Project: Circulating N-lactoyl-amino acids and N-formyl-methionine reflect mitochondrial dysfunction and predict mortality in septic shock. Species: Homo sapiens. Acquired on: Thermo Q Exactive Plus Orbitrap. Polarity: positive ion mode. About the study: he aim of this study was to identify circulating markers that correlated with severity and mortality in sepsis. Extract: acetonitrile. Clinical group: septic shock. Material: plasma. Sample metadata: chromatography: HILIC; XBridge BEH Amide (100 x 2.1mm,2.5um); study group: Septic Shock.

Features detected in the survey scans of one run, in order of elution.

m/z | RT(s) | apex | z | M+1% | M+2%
279.581 | 313 | 4.9e5 | - | - | -
254.089 | 313 | 4.4e5 | - | - | -
281.164 | 313 | 1.9e5 | - | - | -
121.040 | 313 | 1.7e5 | - | - | -
339.038 | 313 | 1.6e5 | - | - | -
218.139 | 313 | 1.4e5 | - | - | -
347.095 | 313 | 1.2e5 | - | - | -
541.083 | 313 | 1.1e5 | - | - | -
480.088 | 313 | 1.0e5 | - | - | -
89.035 | 313 | 8.8e4 | - | - | -
158.045 | 313 | 6.2e4 | - | - | -
145.061 | 313 | 5.5e4 | - | - | -
197.054 | 314 | 7.5e5 | - | - | -
277.090 | 314 | 7.3e5 | - | - | -
132.066 | 314 | 7.2e5 | - | - | -
80.948 | 314 | 6.6e5 | - | - | -
574.084 | 314 | 5.6e5 | - | - | -
80.050 | 314 | 5.1e5 | - | - | -
179.049 | 314 | 3.7e5 | - | - | -
273.102 | 314 | 2.9e5 | - | - | -
285.116 | 314 | 2.1e5 | - | - | -
276.071 | 314 | 2.1e5 | - | - | -
74.060 | 314 | 2.0e5 | - | - | -
281.113 | 314 | 1.8e5 | - | - | -
188.092 | 314 | 1.8e5 | - | - | -
85.040 | 314 | 1.6e5 | - | - | -
431.166 | 314 | 7.9e4 | - | - | -
232.118 | 314 | 7.6e4 | - | - | -
72.044 | 314 | 6.5e4 | - | - | -
228.106 | 314 | 5.4e4 | - | - | -
225.207 | 314 | 5.1e4 | - | - | -
82.053 | 314 | 4.8e4 | - | - | -
159.113 | 314 | 4.1e4 | - | - | -
162.113 | 315 | 7.8e5 | - | - | -
146.093 | 315 | 5.7e5 | - | - | -
194.118 | 315 | 5.1e5 | - | - | -
343.064 | 315 | 3.6e5 | - | - | -
164.092 | 315 | 3.4e5 | - | - | -
359.124 | 315 | 3.2e5 | - | - | -
190.107 | 315 | 3.1e5 | - | - | -
307.026 | 315 | 2.2e5 | - | - | -
202.069 | 315 | 1.9e5 | - | - | -
311.085 | 315 | 1.2e5 | - | - | -
208.118 | 315 | 1.2e5 | - | - | -
501.199 | 315 | 1.1e5 | - | - | -
217.155 | 315 | 1.1e5 | - | - | -
386.124 | 315 | 1.1e5 | - | - | -
288.088 | 315 | 1.0e5 | - | - | -
224.113 | 315 | 1.0e5 | - | - | -
289.072 | 315 | 8.6e4 | - | - | -
214.119 | 315 | 6.4e4 | - | - | -
133.097 | 315 | 5.0e4 | - | - | -
477.213 | 315 | 4.9e4 | - | - | -
127.050 | 316 | 9.9e5 | - | - | -
132.077 | 316 | 6.9e5 | - | - | -
139.050 | 316 | 6.0e5 | - | - | -
302.121 | 316 | 5.4e5 | - | - | -
128.071 | 316 | 5.4e5 | - | - | -
344.134 | 316 | 5.3e5 | - | - | -
240.062 | 316 | 5.1e5 | - | - | -
156.077 | 316 | 3.2e5 | - | - | -
245.150 | 316 | 3.2e5 | - | - | -
191.103 | 316 | 2.8e5 | - | - | -
229.088 | 316 | 2.7e5 | - | - | -
308.141 | 316 | 2.7e5 | - | - | -
488.149 | 316 | 2.7e5 | 1 | 38 | -
161.129 | 316 | 2.5e5 | - | - | -
233.063 | 316 | 2.5e5 | - | - | -
147.113 | 316 | 2.1e5 | - | - | -
81.045 | 316 | 1.9e5 | - | - | -
247.637 | 316 | 1.9e5 | - | - | -
350.154 | 316 | 1.9e5 | - | - | -
265.105 | 316 | 1.7e5 | - | - | -
249.085 | 316 | 1.5e5 | - | - | -
227.139 | 316 | 1.4e5 | - | - | -
112.051 | 316 | 1.2e5 | - | - | -
136.062 | 316 | 1.0e5 | - | - | -
142.086 | 316 | 7.1e4 | - | - | -
226.155 | 316 | 6.9e4 | - | - | -
232.044 | 316 | 6.4e4 | - | - | -
124.039 | 316 | 5.2e4 | - | - | -
130.159 | 316 | 4.7e4 | - | - | -
154.061 | 316 | 4.4e4 | - | - | -
120.066 | 318 | 1.1e6 | - | - | -
302.142 | 318 | 7.6e5 | - | - | -
191.018 | 318 | 7.6e5 | - | - | -
337.064 | 318 | 5.9e5 | - | - | -
205.119 | 318 | 5.5e5 | - | - | -
388.074 | 318 | 4.7e5 | - | - | -
210.062 | 318 | 4.6e5 | - | - | -
88.076 | 318 | 4.2e5 | - | - | -
215.139 | 318 | 4.1e5 | - | - | -
334.140 | 318 | 3.3e5 | - | - | -
432.063 | 318 | 3.2e5 | - | - | -
304.158 | 318 | 3.2e5 | - | - | -
230.186 | 318 | 2.9e5 | - | - | -
267.120 | 318 | 2.9e5 | - | - | -
245.161 | 318 | 2.4e5 | - | - | -
208.100 | 318 | 2.3e5 | - | - | -
75.055 | 318 | 2.2e5 | - | - | -
170.092 | 318 | 1.9e5 | - | - | -
218.060 | 318 | 1.8e5 | - | - | -
337.143 | 318 | 1.7e5 | - | - | -
110.071 | 318 | 1.5e5 | - | - | -
194.102 | 318 | 1.5e5 | - | - | -
125.071 | 318 | 1.4e5 | - | - | -
213.123 | 318 | 1.3e5 | - | - | -
224.095 | 318 | 1.2e5 | - | - | -
97.040 | 318 | 9.0e4 | - | - | -
358.064 | 318 | 8.1e4 | - | - | -
182.092 | 318 | 7.9e4 | - | - | -
372.641 | 318 | 6.7e4 | - | - | -
243.134 | 318 | 6.3e4 | - | - | -
173.128 | 318 | 4.8e4 | - | - | -
126.066 | 318 | 4.4e4 | - | - | -
346.222 | 319 | 7.8e5 | - | - | -
102.055 | 319 | 3.5e5 | - | - | -
227.103 | 319 | 1.9e5 | - | - | -
590.181 | 319 | 1.4e5 | - | - | -
172.097 | 319 | 6.4e4 | - | - | -
332.102 | 319 | 5.6e4 | - | - | -
160.108 | 320 | 1.1e6 | 1 | 6 | -
117.066 | 320 | 5.4e5 | - | - | -
344.207 | 320 | 3.9e5 | - | - | -
160.097 | 320 | 3.9e5 | - | - | -
811.365 | 320 | 2.4e5 | - | - | -
93.065 | 320 | 2.3e5 | - | - | -
117.102 | 320 | 1.5e5 | - | - | -
321.655 | 320 | 1.2e5 | - | - | -
252.143 | 320 | 1.0e5 | - | - | -
101.071 | 320 | 9.6e4 | - | - | -
175.144 | 320 | 8.9e4 | - | - | -
143.082 | 321 | 6.8e5 | - | - | -
221.025 | 321 | 3.3e5 | - | - | -
365.633 | 321 | 3.1e5 | - | - | -
375.098 | 321 | 2.5e5 | - | - | -
227.045 | 321 | 1.4e5 | - | - | -
175.119 | 321 | 1.3e5 | - | - | -
446.135 | 321 | 1.1e5 | - | - | -
402.098 | 321 | 9.1e4 | - | - | -
159.077 | 321 | 7.0e4 | - | - | -
283.063 | 322 | 3.8e5 | - | - | -
181.037 | 322 | 3.4e5 | - | - | -
78.956 | 322 | 1.9e5 | - | - | -
162.899 | 322 | 1.9e5 | - | - | -
476.745 | 322 | 1.6e5 | - | - | -
284.901 | 322 | 1.4e5 | - | - | -
320.859 | 322 | 1.3e5 | - | - | -
281.090 | 322 | 9.1e4 | - | - | -
282.903 | 324 | 7.1e5 | - | - | -
166.951 | 324 | 4.7e5 | - | - | -
165.967 | 324 | 4.6e5 | - | - | -
198.053 | 324 | 3.3e5 | - | - | -
179.982 | 324 | 3.2e5 | - | - | -
176.866 | 324 | 3.0e5 | - | - | -
232.074 | 324 | 1.7e5 | - | - | -
242.079 | 324 | 1.7e5 | - | - | -
158.040 | 324 | 1.5e5 | - | - | -
176.864 | 324 | 1.2e5 | - | - | -
351.100 | 324 | 6.6e4 | - | - | -
256.982 | 325 | 9.2e5 | - | - | -
668.737 | 325 | 5.3e5 | - | - | -
263.003 | 325 | 4.8e5 | - | - | -
570.762 | 325 | 3.5e5 | - | - | -
706.695 | 325 | 3.4e5 | - | - | -
356.855 | 325 | 3.4e5 | - | - | -
220.942 | 325 | 3.3e5 | - | - | -
342.924 | 325 | 2.9e5 | - | - | -
169.961 | 325 | 2.6e5 | - | - | -
380.880 | 325 | 2.3e5 | - | - | -
234.896 | 325 | 2.1e5 | - | - | -
86.909 | 325 | 2.1e5 | - | - | -
124.923 | 325 | 1.9e5 | - | - | -
609.718 | 325 | 1.7e5 | - | - | -
454.832 | 325 | 1.7e5 | - | - | -
138.947 | 325 | 1.6e5 | - | - | -
476.763 | 325 | 1.4e5 | - | - | -
219.947 | 325 | 1.4e5 | - | - | -
279.111 | 325 | 1.3e5 | - | - | -
724.725 | 325 | 1.2e5 | - | - | -
276.908 | 325 | 1.1e5 | - | - | -
212.956 | 325 | 1.1e5 | - | - | -
193.998 | 325 | 6.8e4 | - | - | -
182.964 | 325 | 5.7e4 | - | - | -
139.942 | 326 | 8.8e5 | - | - | -
136.994 | 326 | 5.0e5 | - | - | -
180.966 | 326 | 3.7e5 | - | - | -
138.933 | 326 | 3.2e5 | - | - | -
806.670 | 326 | 2.6e5 | - | - | -
94.933 | 326 | 1.8e5 | - | - | -
757.676 | 326 | 1.8e5 | - | - | -
315.879 | 326 | 1.5e5 | - | - | -
278.944 | 326 | 1.1e5 | - | - | -
259.958 | 326 | 8.8e4 | - | - | -
87.046 | 326 | 8.5e4 | - | - | -
112.896 | 327 | 7.3e5 | - | - | -
815.723 | 327 | 2.6e5 | - | - | -
638.737 | 327 | 2.5e5 | - | - | -
79.990 | 327 | 2.0e5 | - | - | -
390.859 | 327 | 1.8e5 | - | - | -
